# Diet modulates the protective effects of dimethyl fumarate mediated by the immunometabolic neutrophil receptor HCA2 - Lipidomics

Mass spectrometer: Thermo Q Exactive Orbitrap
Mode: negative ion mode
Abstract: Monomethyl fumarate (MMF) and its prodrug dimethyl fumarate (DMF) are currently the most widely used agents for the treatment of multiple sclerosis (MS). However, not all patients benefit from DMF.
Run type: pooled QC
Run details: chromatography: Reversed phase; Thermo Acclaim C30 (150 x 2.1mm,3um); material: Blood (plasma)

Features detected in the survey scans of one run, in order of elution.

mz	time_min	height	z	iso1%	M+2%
2365.672	8.82	5.6e5	-	-	-
2526.646	8.82	5.6e5	1	90	-
908.564	8.82	3.9e5	1	38	-
1659.144	8.82	3.4e5	-	-	-
1813.084	8.82	2.9e5	-	-	-
1756.059	8.82	2.6e5	-	-	-
1529.127	8.82	2.6e5	-	-	-
746.514	8.82	2.1e5	-	-	-
843.548	8.88	5.2e5	-	-	-
2307.665	8.88	3.6e5	-	-	-
1598.095	8.88	3.4e5	-	-	-
986.506	8.88	2.4e5	-	-	-
1600.094	8.88	2.0e5	-	-	-
847.535	8.94	3.7e5	-	-	-
2331.686	8.94	3.6e5	-	-	-
1535.106	9.00	3.8e5	-	-	-
948.493	9.05	5.8e5	1	38	-
742.470	9.05	5.2e5	-	-	-
1706.048	9.05	4.5e5	-	-	-
1617.095	9.05	4.0e5	1	88	-
1500.103	9.05	3.2e5	-	-	-
671.466	9.05	2.9e5	-	-	-
1699.109	9.05	1.4e5	-	-	-
794.532	9.10	5.6e5	-	-	-
689.560	9.10	4.8e5	-	-	-
257.748	9.10	4.5e5	-	-	-
884.566	9.10	4.2e5	-	-	-
279.233	9.10	3.9e5	-	-	-
1550.100	9.10	3.3e5	1	118	101
2454.649	9.10	2.9e5	-	-	-
2332.679	9.10	2.2e5	1	73	-
2376.650	9.10	1.8e5	-	-	-
2522.632	9.10	1.5e5	-	-	-
834.565	9.17	6.1e5	-	-	-
793.532	9.17	5.7e5	-	-	-
819.549	9.17	5.5e5	1	54	-
293.175	9.17	4.8e5	-	-	-
1577.112	9.17	2.8e5	1	71	-
810.528	9.17	2.8e5	-	-	-
849.547	9.17	2.8e5	-	-	-
1601.150	9.17	1.8e5	-	-	-
559.473	9.17	1.7e5	-	-	-
1696.095	9.22	5.7e5	1	111	61
2394.709	9.22	3.7e5	1	146	-
1498.078	9.22	3.2e5	-	-	-
2360.677	9.22	2.0e5	-	-	-
843.595	9.28	6.0e5	-	-	-
361.163	9.28	5.3e5	1	23	-
814.561	9.28	4.4e5	1	52	-
872.602	9.28	4.3e5	1	71	-
818.545	9.28	3.6e5	-	-	-
2479.665	9.28	3.5e5	1	185	-
2507.680	9.28	3.1e5	-	-	-
2463.703	9.28	2.6e5	-	-	-
845.565	9.28	2.3e5	-	-	-
2402.670	9.28	1.5e5	-	-	-
1748.126	9.35	6.0e5	1	83	51
848.544	9.35	5.1e5	-	-	-
1548.100	9.35	4.5e5	1	101	-
1791.102	9.35	4.3e5	-	-	-
1619.104	9.35	3.9e5	-	-	-
974.508	9.35	3.2e5	1	47	-
2574.681	9.35	2.3e5	-	-	-
2465.707	9.35	2.2e5	-	-	-
1747.113	9.35	1.4e5	-	-	-
1006.525	9.40	5.3e5	-	-	-
761.583	9.40	5.2e5	-	-	-
834.527	9.40	2.8e5	-	-	-
904.607	9.40	1.2e5	-	-	-
1476.857	9.46	5.2e5	1	99	-
1717.158	9.46	3.7e5	1	96	-
1648.153	9.46	1.7e5	-	-	-
988.553	9.51	3.6e5	-	-	-
841.630	9.51	3.6e5	1	65	-
1741.153	9.51	3.0e5	-	-	-
1580.171	9.51	2.7e5	-	-	-
2457.736	9.51	2.5e5	1	196	-
2471.732	9.51	2.1e5	-	-	-
2450.709	9.51	1.4e5	-	-	-
2388.747	9.56	3.3e5	1	171	-
2530.671	9.56	2.6e5	1	84	-
797.705	9.56	2.4e5	-	-	-
2626.663	9.56	1.4e5	1	80	-
2518.687	9.56	1.4e5	1	84	-
2534.681	9.56	1.1e5	-	-	-
2555.674	9.62	5.3e5	1	129	102
730.541	9.62	5.2e5	1	34	-
911.565	9.62	5.0e5	-	-	-
2490.706	9.62	5.0e5	1	65	-
1704.140	9.62	4.8e5	1	100	-
2513.708	9.62	4.6e5	1	81	59
1862.073	9.62	4.4e5	1	103	60
2476.697	9.62	4.2e5	1	194	-
2577.644	9.62	3.9e5	1	125	-
2452.683	9.62	3.8e5	1	154	-
2420.718	9.62	3.5e5	-	-	-
2500.692	9.62	3.2e5	1	108	-
2545.678	9.62	2.9e5	1	235	-
967.552	9.62	2.9e5	-	-	-
2682.644	9.62	2.8e5	-	-	-
2601.648	9.62	2.6e5	1	189	-
2521.683	9.62	2.1e5	1	105	93
2480.709	9.62	2.1e5	-	-	-
2551.661	9.62	1.9e5	-	-	-
2571.692	9.62	1.9e5	1	96	-
2487.703	9.62	1.9e5	1	74	-
1631.198	9.62	1.9e5	1	91	-
2554.670	9.62	1.8e5	-	-	-
2565.664	9.62	1.4e5	-	-	-
1574.132	9.62	1.4e5	-	-	-
1805.100	9.69	4.0e5	1	90	54
1829.102	9.69	2.4e5	1	105	74
2646.658	9.69	2.4e5	1	64	53
1787.132	9.69	2.3e5	1	102	-
1730.154	9.69	2.2e5	1	107	-
1711.100	9.69	2.1e5	1	71	-
1053.463	9.69	1.9e5	-	-	-
2472.737	9.69	1.8e5	-	-	-
808.512	9.69	1.8e5	-	-	-
2613.669	9.69	1.7e5	1	212	-
750.546	9.76	5.6e5	1	52	-
1089.513	9.76	4.2e5	1	53	-
819.579	9.76	3.2e5	-	-	-
736.551	9.76	3.0e5	-	-	-
899.571	9.76	2.6e5	-	-	-
1842.121	9.76	1.8e5	1	91	-
1873.087	9.76	1.2e5	-	-	-
1042.494	9.76	1.1e5	-	-	-
782.534	9.80	5.1e5	1	45	-
1750.122	9.80	3.2e5	1	42	-
1683.145	9.80	1.9e5	-	-	-
1657.133	9.80	1.8e5	1	77	-
799.535	9.80	1.1e5	-	-	-
1655.135	9.80	1.1e5	-	-	-
791.608	9.87	5.4e5	1	47	-
919.618	9.87	4.4e5	1	65	-
1646.130	9.87	3.5e5	-	-	-
976.553	9.87	2.5e5	1	55	-
1713.112	9.87	2.1e5	1	107	-
1725.114	9.87	2.1e5	1	70	-
315.042	9.87	8.0e4	-	-	-
946.535	9.87	7.4e4	-	-	-
1065.513	9.93	4.0e5	1	44	-
1133.500	9.93	2.0e5	-	-	-
987.605	9.93	1.6e5	1	70	-
1044.542	9.93	1.3e5	1	59	-
832.514	9.98	4.6e5	1	48	-
708.548	9.98	3.4e5	-	-	-
900.501	9.98	2.4e5	-	-	-
938.536	9.98	1.9e5	1	54	-
1126.544	9.98	1.5e5	-	-	-
1006.522	9.98	1.3e5	-	-	-
1002.572	9.98	1.3e5	-	-	-
1069.558	9.98	1.0e5	1	73	-
1194.534	9.98	8.0e4	-	-	-
873.552	10.03	5.6e5	1	55	-
762.567	10.03	3.8e5	1	45	-
816.518	10.03	2.3e5	-	-	-
916.534	10.03	1.8e5	-	-	-
1074.512	10.03	9.4e4	-	-	-
984.523	10.03	9.3e4	-	-	-
1016.544	10.07	3.6e5	-	-	-
726.546	10.07	2.2e5	1	44	-
1142.499	10.07	5.5e4	-	-	-
974.573	10.13	5.5e5	1	46	-
948.556	10.13	5.5e5	1	55	-
1020.540	10.13	4.5e5	-	-	-
1042.560	10.13	3.1e5	-	-	-
1088.527	10.13	2.3e5	-	-	-
786.531	10.13	2.1e5	-	-	-
767.543	10.13	1.6e5	-	-	-
1653.160	10.13	1.2e5	-	-	-
702.546	10.13	6.7e4	-	-	-
990.568	10.18	5.4e5	1	65	27
1600.158	10.18	4.5e5	1	91	-
1100.528	10.18	4.0e5	1	61	-
1622.173	10.18	3.7e5	1	101	61
910.580	10.18	3.3e5	-	-	-
1668.145	10.18	3.2e5	1	102	-
1058.555	10.18	2.6e5	1	66	31
1596.159	10.18	2.4e5	1	153	65
1816.116	10.18	2.2e5	1	120	73
1626.175	10.18	2.1e5	1	109	50
1737.134	10.18	2.1e5	-	-	-
1758.153	10.18	2.0e5	1	96	-
782.571	10.18	1.8e5	-	-	-
1804.119	10.18	1.7e5	-	-	-
1692.170	10.18	1.7e5	1	52	88
828.514	10.18	1.5e5	-	-	-
1169.518	10.18	1.4e5	-	-	-
1762.152	10.18	1.2e5	-	-	-
979.570	10.18	8.5e4	-	-	-
1790.103	10.18	7.5e4	-	-	-
795.575	10.25	5.8e5	-	-	-
293.176	10.25	3.9e5	-	-	-
752.525	10.25	3.2e5	-	-	-
974.508	10.25	2.9e5	1	53	-
1042.497	10.25	2.6e5	-	-	-
1843.134	10.25	2.0e5	1	62	-
845.565	10.25	1.7e5	-	-	-
